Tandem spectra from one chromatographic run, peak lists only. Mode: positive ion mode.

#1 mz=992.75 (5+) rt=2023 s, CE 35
mz,intensity
1377.01,96
1273.91,69
1107.50,100
1105.25,89
1104.54,81
1065.16,64
1048.44,84
949.29,65
911.80,67
764.53,81

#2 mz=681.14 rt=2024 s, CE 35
mz,intensity
353.10,4
329.07,100
314.20,16
260.12,3

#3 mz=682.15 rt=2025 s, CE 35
mz,intensity
354.09,3
353.00,3
330.15,96
329.15,100
315.06,16
314.08,18
261.19,3
260.09,4

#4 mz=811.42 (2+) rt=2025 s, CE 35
mz,intensity
1165.49,16
1164.56,10
793.58,13
788.50,20
737.43,24
736.73,100
722.76,13
681.01,17
680.24,52
666.19,15

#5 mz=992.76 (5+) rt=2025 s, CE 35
mz,intensity
1376.58,50
1273.82,31
1104.83,100
1048.25,54
948.97,71
944.47,35
830.70,28
820.99,29
764.30,37
700.49,50

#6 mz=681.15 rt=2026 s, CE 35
mz,intensity
353.19,3
329.08,100
314.18,16
260.13,3

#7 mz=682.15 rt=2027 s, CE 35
mz,intensity
354.09,4
353.00,4
330.09,100
329.08,99
315.05,16
314.07,18
313.26,2
261.20,2
260.24,4

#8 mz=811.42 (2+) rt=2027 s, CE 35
mz,intensity
1165.55,14
1164.68,9
1066.45,7
793.53,11
788.48,23
736.90,100
722.72,12
680.82,10
680.16,41
666.16,14

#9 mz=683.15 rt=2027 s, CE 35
mz,intensity
354.07,4
353.04,5
331.12,87
330.08,94
329.04,100
316.14,16
315.14,17
314.08,19
261.06,5
259.97,4

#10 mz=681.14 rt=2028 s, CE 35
mz,intensity
353.10,4
329.09,100
314.01,19
260.11,3

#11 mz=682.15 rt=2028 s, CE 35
mz,intensity
353.98,5
352.98,3
330.11,100
329.14,99
315.07,15
314.08,19
261.18,3
260.14,4

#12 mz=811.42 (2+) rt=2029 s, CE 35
mz,intensity
1222.45,8
1165.43,13
793.56,7
788.46,19
736.90,100
727.99,6
722.81,9
680.96,14
680.20,37
666.16,12

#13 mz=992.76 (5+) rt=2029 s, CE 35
mz,intensity
1376.89,65
1376.17,40
1235.65,42
1207.65,52
1187.55,43
1107.24,100
1104.47,74
1048.40,51
949.29,48
736.91,39

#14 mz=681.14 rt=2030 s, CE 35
mz,intensity
353.02,4
329.11,100
314.07,17
260.14,4

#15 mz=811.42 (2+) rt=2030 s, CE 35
mz,intensity
1165.53,21
1164.51,9
793.74,8
788.50,25
737.48,27
736.75,100
723.13,17
680.46,57
679.79,11
666.18,12

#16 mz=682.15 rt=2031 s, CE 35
mz,intensity
354.06,3
353.04,5
330.11,100
329.10,95
315.17,16
314.08,19
313.05,2
261.21,4
260.09,3

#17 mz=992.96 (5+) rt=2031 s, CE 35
mz,intensity
1376.39,41
1273.93,33
1236.21,32
1107.32,34
1104.83,100
1064.75,33
1048.40,65
944.87,32
934.92,40
764.77,52

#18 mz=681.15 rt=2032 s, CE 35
mz,intensity
353.11,4
329.11,100
314.12,16
260.21,3

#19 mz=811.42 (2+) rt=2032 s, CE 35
mz,intensity
1222.47,7
1165.56,14
1164.61,7
793.55,11
788.49,20
736.95,100
722.80,13
680.88,12
680.16,32
666.35,12

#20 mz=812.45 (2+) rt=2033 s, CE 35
mz,intensity
1166.54,16
794.64,19
789.25,28
738.50,17
737.85,93
737.05,100
723.10,17
681.08,67
680.20,22
666.63,23

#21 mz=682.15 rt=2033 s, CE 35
mz,intensity
354.09,2
353.13,4
330.22,92
329.11,100
315.17,17
314.09,18
313.18,2
260.22,3

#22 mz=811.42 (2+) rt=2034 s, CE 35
mz,intensity
1165.51,18
1164.57,12
793.94,10
788.55,21
737.41,39
736.70,100
723.12,12
680.97,13
680.17,58
666.19,17

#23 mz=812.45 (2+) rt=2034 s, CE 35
mz,intensity
1165.55,12
794.60,18
789.29,31
737.94,100
736.99,47
723.92,13
723.00,12
681.13,66
680.37,28
469.26,17

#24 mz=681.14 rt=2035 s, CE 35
mz,intensity
353.16,3
329.09,100
314.09,15
260.00,3

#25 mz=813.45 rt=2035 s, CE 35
mz,intensity
790.30,26
739.08,28
738.19,95
681.06,34
553.31,27
548.15,100
487.84,27
470.22,66
469.27,22
442.25,22

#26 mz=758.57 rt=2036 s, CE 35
mz,intensity
602.61,27
575.19,16
573.46,87
520.27,75
502.76,73
496.19,17
478.34,100
453.30,24
411.31,29
324.90,32

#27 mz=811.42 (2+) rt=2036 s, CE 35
mz,intensity
1222.55,10
1165.50,16
789.04,11
788.30,14
737.39,40
736.71,100
722.82,12
680.99,15
680.21,62
666.36,16

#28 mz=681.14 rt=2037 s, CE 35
mz,intensity
359.09,8
353.03,3
329.10,100
314.05,19
260.14,3

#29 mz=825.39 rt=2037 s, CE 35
mz,intensity
784.80,51
781.41,28
780.21,28
751.50,68
750.86,100
744.91,26
736.74,78
735.05,29
529.43,27
379.39,29

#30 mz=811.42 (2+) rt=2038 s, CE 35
mz,intensity
1222.54,13
1165.57,19
1164.64,13
788.49,22
737.43,32
736.76,100
723.05,18
680.43,55
679.81,12
666.15,14

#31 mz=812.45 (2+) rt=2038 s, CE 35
mz,intensity
1167.56,23
1165.70,17
794.55,20
789.24,32
737.86,100
737.02,85
723.76,20
681.15,63
680.34,43
667.12,21

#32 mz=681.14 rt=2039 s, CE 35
mz,intensity
359.17,23
353.00,4
344.10,2
329.08,100
323.04,3
314.13,15
313.29,3
260.17,4

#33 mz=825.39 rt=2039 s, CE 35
mz,intensity
808.65,84
807.63,92
751.41,100
585.29,79
540.32,39
520.31,79
519.33,70
493.58,53
487.25,38
356.99,54

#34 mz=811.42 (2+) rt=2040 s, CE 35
mz,intensity
1165.52,23
1066.48,9
793.49,14
788.56,29
737.58,32
736.74,100
728.14,10
722.71,16
680.34,85
666.26,14

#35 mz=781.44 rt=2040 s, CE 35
mz,intensity
763.16,56
739.39,14
737.14,15
722.48,65
721.44,100
652.69,17
598.46,20
451.51,55
441.30,22
378.96,14

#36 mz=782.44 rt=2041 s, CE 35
mz,intensity
736.41,30
722.41,48
721.50,43
719.16,32
714.29,63
679.35,29
677.71,53
652.44,100
627.92,31
493.55,30

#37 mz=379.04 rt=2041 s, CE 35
mz,intensity
311.03,100
310.00,34

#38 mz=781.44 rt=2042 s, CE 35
mz,intensity
722.38,74
721.69,100
637.50,24
608.86,34
597.85,49
498.29,45
474.29,22
458.84,28
455.28,32
379.80,42

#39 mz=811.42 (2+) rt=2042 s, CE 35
mz,intensity
1222.51,10
1165.55,19
1164.60,11
793.63,12
788.46,27
737.48,34
736.77,100
722.78,14
680.33,67
666.26,16

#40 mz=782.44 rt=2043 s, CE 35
mz,intensity
764.08,100
737.89,24
736.14,30
716.45,23
641.34,53
628.07,72
493.25,31
486.38,30
467.17,20
405.19,20

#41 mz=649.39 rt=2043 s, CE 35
mz,intensity
631.36,100
626.80,52
571.54,54
494.31,57
440.54,59
395.30,52
368.40,33
361.50,31
345.17,37
342.32,54

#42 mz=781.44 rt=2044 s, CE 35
mz,intensity
757.85,21
753.06,16
729.25,14
725.43,28
722.40,100
721.16,71
715.03,13
694.35,13
598.46,57
481.46,17

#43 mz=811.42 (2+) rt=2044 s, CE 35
mz,intensity
1222.55,10
1165.51,15
1164.52,10
788.31,21
737.45,29
736.76,100
722.84,15
681.03,15
680.23,50
666.54,11

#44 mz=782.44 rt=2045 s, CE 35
mz,intensity
764.39,97
723.47,56
722.32,86
708.36,95
665.29,48
658.44,62
605.63,44
602.39,100
597.31,55
385.35,46

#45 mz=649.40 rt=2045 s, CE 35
mz,intensity
639.92,59
632.90,37
631.36,85
520.06,55
502.33,33
487.39,32
478.35,100
345.01,16
243.21,16
221.02,17

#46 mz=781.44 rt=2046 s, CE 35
mz,intensity
754.47,15
749.27,22
722.35,100
721.24,35
715.27,16
698.05,13
697.41,14
662.69,26
598.09,29
237.25,15

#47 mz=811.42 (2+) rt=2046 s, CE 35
mz,intensity
1222.56,9
1165.55,19
1164.58,9
793.70,10
788.46,29
737.44,32
736.77,100
722.90,15
680.31,66
666.18,18

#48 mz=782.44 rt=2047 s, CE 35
mz,intensity
764.18,24
759.57,85
736.23,52
730.23,30
723.43,55
722.32,95
717.32,22
614.85,41
591.63,24
554.07,100

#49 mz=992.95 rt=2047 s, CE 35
mz,intensity
944.99,60
934.38,53
918.28,46
893.32,34
830.04,55
821.64,31
805.46,57
792.88,65
765.20,40
700.27,100

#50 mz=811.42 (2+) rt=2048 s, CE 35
mz,intensity
1222.48,9
1165.50,21
793.56,12
788.50,24
737.46,30
736.74,100
722.74,14
680.46,57
679.84,15
666.14,16

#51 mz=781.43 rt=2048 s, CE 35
mz,intensity
763.37,14
749.15,14
737.62,14
734.92,36
721.87,36
720.97,100
714.97,21
698.48,36
597.14,54
315.15,21

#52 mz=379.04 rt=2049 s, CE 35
mz,intensity
311.03,100
310.13,41

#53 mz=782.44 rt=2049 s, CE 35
mz,intensity
773.98,89
746.23,38
722.52,63
717.05,34
684.15,22
652.84,23
651.92,100
610.40,58
462.13,48
372.27,50

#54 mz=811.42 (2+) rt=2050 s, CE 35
mz,intensity
1222.55,9
1165.51,20
1066.43,9
788.48,24
737.46,31
736.78,100
722.76,13
681.00,19
680.23,51
666.66,16

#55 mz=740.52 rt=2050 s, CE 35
mz,intensity
599.37,100

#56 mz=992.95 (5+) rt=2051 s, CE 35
mz,intensity
1376.47,25
1367.49,26
1235.87,30
1104.80,100
1064.79,45
1048.44,69
949.21,51
944.69,34
934.78,32
700.63,60

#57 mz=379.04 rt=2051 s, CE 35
mz,intensity
310.97,100
310.00,29

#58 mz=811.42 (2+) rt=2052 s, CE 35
mz,intensity
1222.54,6
1165.52,14
1164.51,7
793.56,9
788.50,19
736.88,100
722.76,12
680.91,14
680.18,40
666.33,14

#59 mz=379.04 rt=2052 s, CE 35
mz,intensity
311.03,100
309.98,31

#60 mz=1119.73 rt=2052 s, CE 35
mz,intensity
1101.19,100
1059.47,26
947.26,33
812.18,54
809.20,32
625.18,38
342.97,15

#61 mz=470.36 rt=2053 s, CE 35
mz,intensity
452.14,58
429.37,100
399.75,39
393.95,28
389.85,42
388.90,47
368.20,65
352.59,24
265.81,18
239.18,24

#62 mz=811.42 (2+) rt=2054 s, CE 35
mz,intensity
1222.53,9
1165.51,13
793.75,8
789.07,8
788.35,10
736.90,100
722.84,13
680.97,14
680.23,40
666.49,11

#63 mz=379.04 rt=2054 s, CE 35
mz,intensity
310.97,100
310.01,32

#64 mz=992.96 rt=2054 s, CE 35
mz,intensity
949.23,100
944.56,32
934.90,80
901.64,20
856.78,21
821.46,31
820.82,23
764.72,45
736.60,42
700.66,88

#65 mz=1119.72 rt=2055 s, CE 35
mz,intensity
990.36,95
955.27,25
854.99,47
812.23,100
650.13,57
507.08,66

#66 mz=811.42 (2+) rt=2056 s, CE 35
mz,intensity
1165.51,21
1164.55,12
793.79,9
788.28,19
737.44,39
736.69,100
722.75,12
680.47,54
679.78,17
666.25,16

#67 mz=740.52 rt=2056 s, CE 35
mz,intensity
599.40,100

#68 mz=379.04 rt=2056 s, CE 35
mz,intensity
310.94,100
309.99,30

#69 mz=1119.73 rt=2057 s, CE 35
mz,intensity
1101.69,42
1035.31,22
972.63,47
964.40,48
860.39,48
851.21,62
830.51,100
812.73,56
745.63,55
488.45,26

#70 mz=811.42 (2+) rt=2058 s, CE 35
mz,intensity
1222.53,7
1165.49,19
793.52,9
788.47,27
737.47,29
736.77,100
722.77,17
681.01,16
680.20,59
666.23,14

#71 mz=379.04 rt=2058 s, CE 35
mz,intensity
311.02,100
309.98,31

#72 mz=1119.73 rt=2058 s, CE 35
mz,intensity
1101.33,55
972.55,100
828.35,65
812.05,76
795.23,22
650.31,100
614.18,52
485.37,36

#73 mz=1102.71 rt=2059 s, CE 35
mz,intensity
1084.58,62
1044.29,34
893.34,14
892.28,25
666.23,100
665.24,75
648.27,42
647.30,29
486.30,26
485.19,20

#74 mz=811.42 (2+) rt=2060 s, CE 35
mz,intensity
1165.50,19
1164.48,10
793.57,12
788.43,23
737.41,26
736.74,100
722.88,18
680.45,54
679.77,13
666.16,13

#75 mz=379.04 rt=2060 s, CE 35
mz,intensity
310.96,100
310.00,30

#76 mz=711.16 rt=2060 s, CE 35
mz,intensity
359.09,100
353.01,9
344.10,11
299.07,2
260.08,7

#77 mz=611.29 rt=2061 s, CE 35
mz,intensity
579.18,59
450.15,100
449.23,74
448.30,29
438.14,15
399.23,81
398.23,68
397.24,40
367.26,15
195.06,14

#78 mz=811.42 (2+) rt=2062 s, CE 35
mz,intensity
1165.53,25
1164.51,10
1066.55,11
788.53,25
737.48,30
736.76,100
723.03,19
680.49,71
679.77,10
666.16,15

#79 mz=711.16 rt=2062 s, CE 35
mz,intensity
359.08,100
353.03,6
344.09,14
260.09,5

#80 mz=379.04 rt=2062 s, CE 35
mz,intensity
310.97,100
310.01,33

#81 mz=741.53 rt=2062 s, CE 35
mz,intensity
600.38,100

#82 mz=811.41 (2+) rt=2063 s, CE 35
mz,intensity
1222.61,7
1165.56,16
793.59,15
788.85,8
788.22,13
736.86,100
722.76,12
680.95,12
680.22,44
666.42,11

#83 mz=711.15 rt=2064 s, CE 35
mz,intensity
359.19,100
353.12,8
344.18,13
260.02,6

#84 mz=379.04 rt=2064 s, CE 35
mz,intensity
310.93,100
309.97,31

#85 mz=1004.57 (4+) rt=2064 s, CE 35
mz,intensity
1559.66,47
1405.56,68
1130.50,37
1101.07,54
1050.63,52
986.49,37
985.05,63
907.59,43
876.12,100
680.48,45

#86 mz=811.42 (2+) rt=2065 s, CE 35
mz,intensity
1222.53,9
1165.50,19
1164.52,9
788.44,24
737.43,26
736.78,100
722.79,10
680.94,10
680.22,46
666.15,13

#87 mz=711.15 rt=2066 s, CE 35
mz,intensity
359.04,100
353.15,7
344.15,12
343.47,3
260.16,5

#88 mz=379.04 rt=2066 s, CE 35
mz,intensity
310.89,100
309.89,31

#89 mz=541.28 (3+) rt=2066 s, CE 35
mz,intensity
737.34,6
736.52,100
680.08,7
626.27,2
582.72,2
525.67,6
509.64,8
497.70,4
491.31,15

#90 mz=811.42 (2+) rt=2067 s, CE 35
mz,intensity
1165.60,22
1164.56,10
793.73,14
788.31,16
737.46,39
736.76,100
723.53,10
722.71,15
680.35,75
666.48,14

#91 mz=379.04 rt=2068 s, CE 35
mz,intensity
310.94,100
309.95,31

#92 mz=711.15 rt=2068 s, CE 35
mz,intensity
599.46,2
359.09,100
353.07,8
344.06,14
334.94,2
260.07,6

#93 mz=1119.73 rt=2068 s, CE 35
mz,intensity
1101.12,22
1076.21,42
1057.24,30
957.78,100
828.58,26
810.22,85
795.29,41
632.43,86
624.43,21
438.45,46

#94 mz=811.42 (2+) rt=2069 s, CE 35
mz,intensity
1222.69,8
1165.49,19
1066.45,8
793.57,12
788.33,17
737.42,39
736.73,100
722.77,16
680.38,72
666.35,12

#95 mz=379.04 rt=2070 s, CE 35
mz,intensity
310.96,100
310.06,39

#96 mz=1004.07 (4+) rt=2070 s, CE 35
mz,intensity
1205.46,17
1104.44,100
1063.41,37
989.57,18
988.80,14
947.31,91
630.68,88
609.19,44
526.25,59

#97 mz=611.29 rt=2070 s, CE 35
mz,intensity
579.36,34
578.75,12
450.13,100
449.18,88
448.15,24
438.26,12
399.32,81
398.37,76
397.32,47
195.13,13

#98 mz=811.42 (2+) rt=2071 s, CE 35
mz,intensity
1222.61,13
1165.56,18
1164.75,13
788.54,25
737.43,45
736.73,100
722.72,15
680.47,73
679.78,12
666.19,16

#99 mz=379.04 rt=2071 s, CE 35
mz,intensity
310.96,100
310.00,34

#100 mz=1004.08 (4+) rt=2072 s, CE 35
mz,intensity
1493.00,92
986.37,12
678.90,100
383.26,93

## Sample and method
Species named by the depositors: Spinacia oleracea
Acquired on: LTQ-FT (Thermo Fisher Scientific)
This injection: tissue: leaf; cultivar: Kurohaminstarland; organism: Spinacia oleracea
Study: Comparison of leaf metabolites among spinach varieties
